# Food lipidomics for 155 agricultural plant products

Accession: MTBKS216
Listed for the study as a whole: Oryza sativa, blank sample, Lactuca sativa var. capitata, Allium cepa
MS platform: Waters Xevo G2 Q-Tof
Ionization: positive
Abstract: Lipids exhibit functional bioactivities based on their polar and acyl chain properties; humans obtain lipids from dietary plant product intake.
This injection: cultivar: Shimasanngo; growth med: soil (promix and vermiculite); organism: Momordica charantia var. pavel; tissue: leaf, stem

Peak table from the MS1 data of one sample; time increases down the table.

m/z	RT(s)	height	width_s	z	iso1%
660.418	124	5.7e2	3	-	-
686.448	125	1.4e3	6	1	53
584.412	125	6.5e2	2	-	-
691.386	125	5.9e2	2	-	-
812.506	125	9.6e2	4	-	-
888.536	125	8.0e2	4	1	64
1037.581	125	7.7e2	5	2	86
259.206	126	1.0e3	3	-	-
718.460	126	7.7e2	6	-	-
585.428	126	7.1e2	7	-	-
255.226	126	6.5e2	5	-	-
603.423	126	4.0e2	4	-	-
1037.321	126	1.3e3	5	-	-
1381.438	126	1.0e3	3	1	27
336.325	126	9.1e2	5	-	-
188.959	126	8.6e2	13	-	-
826.067	126	5.6e2	3	-	-
612.203	126	5.2e2	3	-	-
700.448	127	1.2e3	3	-	-
1380.769	127	9.2e2	3	1	73
671.267	127	7.4e2	3	1	58
602.394	127	5.0e2	3	-	-
1040.835	127	4.2e2	3	-	-
1382.095	127	4.0e2	3	-	-
584.425	127	3.3e2	6	-	-
285.223	127	1.7e3	6	-	-
1371.438	127	6.4e2	3	3	230
584.402	127	4.4e2	5	-	-
719.485	127	3.5e2	6	-	-
702.452	127	3.4e2	6	-	-
788.511	128	1.2e3	5	1	58
242.246	128	9.7e2	3	-	-
616.413	128	5.1e2	4	-	-
620.463	128	4.9e2	3	-	-
793.465	128	4.4e2	7	-	-
128.111	129	4.6e2	5	-	-
151.122	129	3.8e2	3	-	-
830.536	129	3.5e2	6	-	-
676.411	129	3.4e2	6	-	-
700.463	129	9.0e2	6	-	-
111.093	129	5.1e2	4	-	-
829.507	130	1.4e3	2	-	-
190.957	130	1.0e3	8	-	-
620.436	130	8.9e2	5	-	-
312.363	130	6.8e2	3	-	-
898.573	130	4.4e2	4	-	-
845.500	130	1.4e3	5	-	-
512.343	130	9.8e2	5	-	-
352.323	130	8.3e2	7	-	-
625.436	130	8.3e2	5	-	-
184.075	130	6.4e2	5	-	-
843.482	130	5.5e2	3	-	-
789.529	130	5.1e2	5	-	-
633.422	130	4.0e2	6	-	-
820.512	130	3.8e2	4	-	-
770.467	131	1.1e3	5	-	-
839.543	131	8.4e2	2	-	-
190.961	131	7.4e2	7	-	-
719.440	131	5.7e2	5	-	-
822.534	131	5.6e2	6	-	-
241.211	131	5.5e2	4	-	-
1195.632	131	5.5e2	4	-	-
870.562	131	4.9e2	4	-	-
634.394	131	4.4e2	6	-	-
802.535	131	4.4e2	5	-	-
884.557	131	3.6e2	2	-	-
589.367	131	3.4e2	4	-	-
1078.218	131	1.6e3	3	1	23
1078.552	131	8.7e2	5	-	-
775.424	131	6.0e2	3	-	-
827.499	131	4.1e2	5	-	-
129.100	131	3.5e2	5	-	-
149.028	132	3.9e2	8	-	-
147.935	133	4.4e2	4	-	-
600.418	133	1.4e3	4	-	-
713.467	133	4.7e2	6	-	-
804.523	133	3.7e2	2	-	-
523.336	134	6.9e2	3	-	-
179.070	134	4.4e2	2	-	-
437.341	134	4.4e2	7	-	-
419.329	134	6.0e2	3	-	-
188.956	135	8.0e2	5	-	-
263.235	135	5.7e2	7	-	-
190.954	135	3.4e2	4	-	-
599.412	135	1.4e3	3	-	-
742.475	135	3.9e2	6	-	-
1157.987	136	1.0e3	3	3	118
758.503	136	8.1e2	3	-	-
1159.001	136	7.4e2	2	-	-
305.251	136	4.7e2	4	-	-
188.963	137	9.6e2	7	-	-
812.505	137	5.2e2	7	1	81
986.597	137	3.4e2	5	-	-
170.130	138	7.1e2	13	-	-
616.405	138	6.9e2	5	-	-
332.284	139	6.9e2	4	-	-
185.118	139	6.9e2	6	-	-
346.300	139	3.9e2	3	-	-
149.933	140	1.0e3	16	-	-
660.470	140	5.4e2	4	-	-
650.440	140	4.4e2	4	-	-
688.490	140	3.8e2	8	-	-
812.515	140	6.1e2	3	-	-
814.516	140	5.4e2	7	-	-
767.493	140	3.9e2	3	-	-
768.510	141	6.0e2	4	-	-
709.441	141	4.4e2	4	-	-
547.397	141	6.7e2	6	-	-
300.289	141	4.0e2	7	-	-
842.561	141	3.7e2	3	-	-
547.408	141	5.6e2	6	-	-
690.512	141	4.6e2	4	-	-
149.022	141	4.6e2	6	-	-
873.243	141	4.1e2	3	-	-
772.466	141	3.8e2	3	-	-
530.384	142	7.7e2	5	-	-
647.460	142	7.1e2	8	-	-
643.483	142	5.7e2	6	-	-
573.403	142	3.7e2	4	-	-
616.416	143	7.1e2	6	-	-
743.420	143	5.3e2	5	-	-
580.405	143	4.9e2	6	-	-
702.480	143	4.1e2	9	-	-
581.390	144	7.8e2	7	-	-
772.521	144	6.9e2	6	-	-
721.455	145	9.8e2	6	-	-
271.271	145	5.1e2	5	-	-
1002.601	145	4.6e2	5	-	-
285.232	145	3.8e2	7	-	-
721.446	146	6.7e2	6	-	-
149.027	146	3.4e2	5	-	-
524.374	147	1.7e3	6	-	-
623.404	147	9.9e2	3	-	-
188.960	147	8.5e2	10	-	-
139.043	147	3.8e2	6	-	-
681.490	147	3.4e2	5	-	-
688.497	147	3.3e2	6	-	-
147.932	148	9.3e2	60	-	-
285.217	148	4.4e2	5	-	-
638.436	149	1.6e3	4	-	-
1083.890	149	3.9e2	7	-	-
568.376	149	3.8e2	6	-	-
149.931	150	9.1e2	35	-	-
1083.557	150	5.5e2	7	-	-
331.285	151	1.4e3	7	-	-
696.476	151	1.0e3	8	-	-
790.519	151	7.0e2	6	-	-
776.497	151	6.2e2	3	-	-
149.022	151	4.3e2	16	-	-
182.129	151	3.4e2	6	-	-
171.149	152	7.5e2	21	-	-
491.338	152	4.8e2	8	-	-
601.337	154	1.2e3	10	-	-
749.468	154	7.9e2	10	-	-
807.523	154	6.8e2	8	-	-
349.253	154	6.1e2	7	-	-
282.277	155	1.3e3	7	-	-
167.107	155	1.1e3	6	-	-
618.431	155	7.8e2	11	-	-
643.465	155	3.5e2	19	-	-
415.299	157	1.4e3	6	-	-
410.270	157	1.1e3	6	-	-
636.424	157	8.4e2	6	-	-
581.389	157	7.6e2	9	-	-
188.958	157	7.4e2	18	-	-
714.497	157	3.4e2	12	-	-
778.515	158	9.4e2	9	-	-
787.496	158	7.3e2	11	-	-
830.521	158	4.8e2	4	-	-
128.108	158	4.6e2	19	-	-
826.504	158	3.4e2	12	-	-
779.504	160	1.2e3	4	-	-
568.435	160	6.1e2	10	-	-
842.558	160	4.2e2	8	-	-
671.493	160	3.6e2	6	-	-
199.169	161	4.6e2	24	-	-
183.148	161	4.5e2	13	-	-
412.772	162	7.6e2	10	-	-
733.465	164	9.9e2	6	-	-
301.216	164	8.9e2	3	-	-
170.130	164	7.9e2	15	-	-
193.160	164	6.1e2	6	-	-
155.107	164	4.7e2	11	-	-
175.151	164	4.6e2	9	-	-
991.555	165	1.5e3	4	1	42
221.155	165	1.5e3	5	-	-
509.367	165	1.2e3	6	-	-
271.278	165	7.3e2	12	-	-
209.156	165	7.0e2	5	-	-
734.458	165	5.8e2	9	-	-
375.263	165	4.7e2	5	-	-
445.309	165	3.7e2	8	-	-
975.567	166	7.1e2	7	-	-
155.118	166	4.0e2	11	-	-
149.027	166	3.5e2	15	-	-
367.262	166	8.1e2	12	-	-
773.524	166	6.5e2	11	1	56
111.088	166	3.8e2	15	-	-
509.357	166	3.8e2	12	-	-
792.520	167	8.8e2	8	-	-
426.783	167	7.3e2	4	-	-
111.091	167	4.9e2	21	-	-
427.352	168	1.1e3	17	-	-
778.501	170	1.1e3	9	-	-
427.358	170	8.9e2	12	-	-
788.550	170	5.4e2	7	-	-
199.168	170	3.5e2	20	-	-
409.769	171	5.9e2	9	-	-
435.292	171	4.6e2	8	-	-
175.148	172	3.8e2	12	-	-
834.558	174	1.3e3	10	1	48
681.510	174	1.2e3	6	-	-
683.528	174	9.3e2	8	-	-
864.574	174	7.5e2	14	-	-
424.290	174	7.5e2	15	-	-
171.151	174	5.9e2	19	-	-
780.548	174	5.3e2	7	-	-
565.409	174	5.1e2	12	-	-
688.489	174	4.7e2	12	-	-
418.783	174	4.1e2	10	-	-
834.564	175	1.3e3	13	1	48
683.509	175	1.1e3	11	-	-
818.542	175	9.4e2	8	-	-
852.583	178	1.5e3	10	-	-
796.547	178	1.4e3	10	1	27
391.290	178	9.2e2	12	-	-
836.574	178	6.5e2	14	-	-
408.786	179	1.5e3	9	2	78
379.257	179	1.5e3	9	-	-
794.528	179	1.1e3	11	1	72
831.519	179	9.1e2	7	-	-
779.506	179	5.1e2	11	-	-
847.570	179	4.9e2	9	-	-
310.311	181	1.5e3	11	-	-
442.374	181	1.2e3	10	-	-
190.960	181	9.5e2	9	-	-
811.510	181	8.6e2	9	-	-
169.130	181	5.0e2	13	-	-
423.356	181	4.7e2	9	-	-
429.791	183	8.4e2	7	2	52
417.286	183	7.4e2	13	-	-
428.789	183	6.2e2	5	-	-
440.793	183	5.3e2	9	-	-
712.486	183	4.3e2	19	-	-
566.377	183	7.6e2	27	-	-
701.540	183	3.8e2	13	-	-
587.455	185	1.3e3	12	-	-
350.265	185	1.2e3	6	-	-
948.614	185	8.0e2	12	1	55
351.269	186	1.2e3	11	-	-
1097.936	186	6.4e2	15	-	-
149.927	186	6.1e2	21	-	-
114.093	186	5.5e2	22	-	-
588.445	186	3.3e2	9	-	-
770.536	188	1.7e3	12	1	37
799.576	188	1.5e3	14	1	52
796.539	188	8.5e2	17	-	-
712.496	188	7.0e2	15	-	-
412.780	188	6.3e2	14	-	-
814.558	190	1.5e3	14	1	57
837.577	190	5.2e2	13	-	-
1098.260	190	4.2e2	11	-	-
404.271	192	9.3e2	10	-	-
429.787	192	5.5e2	12	-	-
842.600	192	4.9e2	13	-	-
596.472	195	1.7e3	7	-	-
423.796	195	1.7e3	9	-	-
142.027	195	1.5e3	10	-	-
425.370	195	6.2e2	12	-	-
714.504	195	4.2e2	14	-	-
1095.287	197	1.2e3	10	-	-
794.536	197	1.2e3	14	-	-
661.540	197	1.2e3	10	-	-
774.563	197	9.0e2	18	-	-
1317.722	197	8.9e2	18	-	-
399.786	197	8.6e2	9	-	-
190.957	197	7.5e2	30	-	-
1095.592	197	6.7e2	14	-	-
796.524	197	5.6e2	26	-	-
1317.124	197	5.4e2	13	-	-
792.561	197	4.5e2	15	-	-
1314.327	198	1.1e3	17	-	-
1314.528	198	6.7e2	11	-	-
1094.932	198	3.8e2	14	-	-
199.173	198	3.6e2	15	-	-
790.555	199	1.1e3	19	-	-
739.526	199	9.2e2	10	-	-
752.532	199	9.1e2	8	-	-
371.320	199	8.9e2	8	-	-
811.567	199	8.4e2	6	-	-
170.128	199	8.0e2	39	-	-
1317.321	199	5.6e2	17	-	-
1314.123	200	9.6e2	15	-	-
773.553	200	8.6e2	19	-	-
841.541	200	7.3e2	11	-	-
601.433	201	8.6e2	13	-	-
149.933	201	6.9e2	28	-	-
1095.104	201	6.3e2	15	3	138
169.131	201	5.5e2	11	-	-
1095.940	201	3.4e2	9	-	-
767.493	202	8.8e2	11	-	-
171.148	202	7.0e2	30	-	-
646.505	202	5.8e2	4	-	-
1313.728	202	4.8e2	8	-	-
334.266	202	4.5e2	9	-	-
411.274	202	4.2e2	11	-	-
421.796	202	3.5e2	11	-	-
799.561	204	1.3e3	6	-	-
688.490	204	6.9e2	8	-	-
710.475	204	4.4e2	8	-	-
183.150	204	3.4e2	13	-	-
149.930	206	8.6e2	12	-	-
436.332	206	7.5e2	7	-	-
283.204	207	1.6e3	6	-	-
430.315	207	1.2e3	13	-	-
816.582	207	9.1e2	12	-	-
393.286	207	7.0e2	18	-	-
111.092	207	5.7e2	26	-	-
587.445	209	1.6e3	12	-	-
960.582	211	8.7e2	8	-	-
758.558	211	7.1e2	14	-	-
821.557	214	1.5e3	16	-	-
776.523	216	1.0e3	12	-	-
849.568	220	1.7e3	15	-	-
712.501	220	1.6e3	19	-	-
778.319	220	1.0e3	13	-	-
1314.308	220	3.4e2	19	-	-
1500.045	224	1.1e3	19	-	-
1501.027	224	1.1e3	13	-	-
1560.067	229	1.3e3	17	-	-
695.552	229	1.1e3	13	-	-
1533.032	231	7.6e2	13	-	-
850.587	233	9.2e2	17	-	-
1527.058	235	1.5e3	20	-	-
1453.032	235	7.2e2	15	-	-
184.073	238	1.3e3	17	-	-
1518.095	238	1.1e3	17	-	-
1529.098	238	9.3e2	15	-	-
1507.044	240	1.7e3	11	-	-
1561.072	240	1.0e3	17	-	-
746.573	242	8.6e2	8	-	-
1562.095	242	8.4e2	17	-	-
1404.000	242	6.5e2	13	-	-
1475.063	242	5.8e2	15	-	-
1418.023	244	1.2e3	13	-	-
188.960	244	5.2e2	35	-	-
553.440	246	1.0e3	15	-	-
884.656	246	4.0e2	19	-	-
903.564	248	1.7e3	17	-	-
713.505	248	1.2e3	13	-	-
1529.118	251	1.6e3	15	-	-
758.329	251	1.3e3	24	-	-
1491.097	251	7.1e2	17	-	-
1460.044	253	6.6e2	22	-	-
1501.088	255	1.6e3	17	-	-
1449.099	255	9.9e2	6	-	-
1546.124	255	8.8e2	12	-	-
1563.134	255	7.3e2	22	-	-
190.958	255	5.2e2	15	-	-
322.271	257	1.5e3	25	-	-
878.664	257	1.2e3	13	-	-
789.596	257	6.7e2	13	-	-
391.277	259	8.9e2	24	-	-
170.129	259	6.0e2	19	-	-
1493.074	261	1.5e3	17	1	73
784.757	261	1.3e3	13	-	-
784.347	261	1.0e3	11	-	-
904.556	261	3.9e2	15	-	-
337.273	263	5.7e2	11	-	-
954.640	266	1.7e3	11	-	-
313.277	266	1.5e3	13	-	-
149.932	266	5.9e2	50	-	-
814.560	268	9.0e2	21	-	-
552.437	268	7.3e2	13	-	-
968.577	270	6.0e2	18	-	-
702.506	270	5.5e2	15	-	-
607.532	270	3.3e2	14	-	-
905.554	272	1.6e3	20	-	-
716.529	272	8.0e2	11	-	-
886.561	272	6.4e2	8	-	-
730.543	272	4.7e2	10	-	-
792.562	274	1.7e3	14	-	-
576.504	274	8.5e2	15	-	-
458.349	274	5.9e2	8	-	-
802.641	276	1.1e3	18	-	-
818.638	276	1.0e3	29	-	-
690.517	276	6.7e2	24	-	-
188.958	276	5.7e2	21	-	-
605.555	276	5.2e2	8	-	-
917.583	276	3.8e2	12	-	-
824.624	278	1.6e3	7	-	-
540.533	278	1.5e3	6	-	-
939.674	278	6.7e2	6	-	-
708.557	278	5.0e2	9	-	-
598.486	278	4.5e2	7	-	-
969.528	278	4.4e2	10	-	-
766.536	278	4.2e2	11	-	-
715.502	278	3.8e2	14	-	-
392.288	280	4.4e2	30	-	-
808.582	281	1.6e3	10	-	-
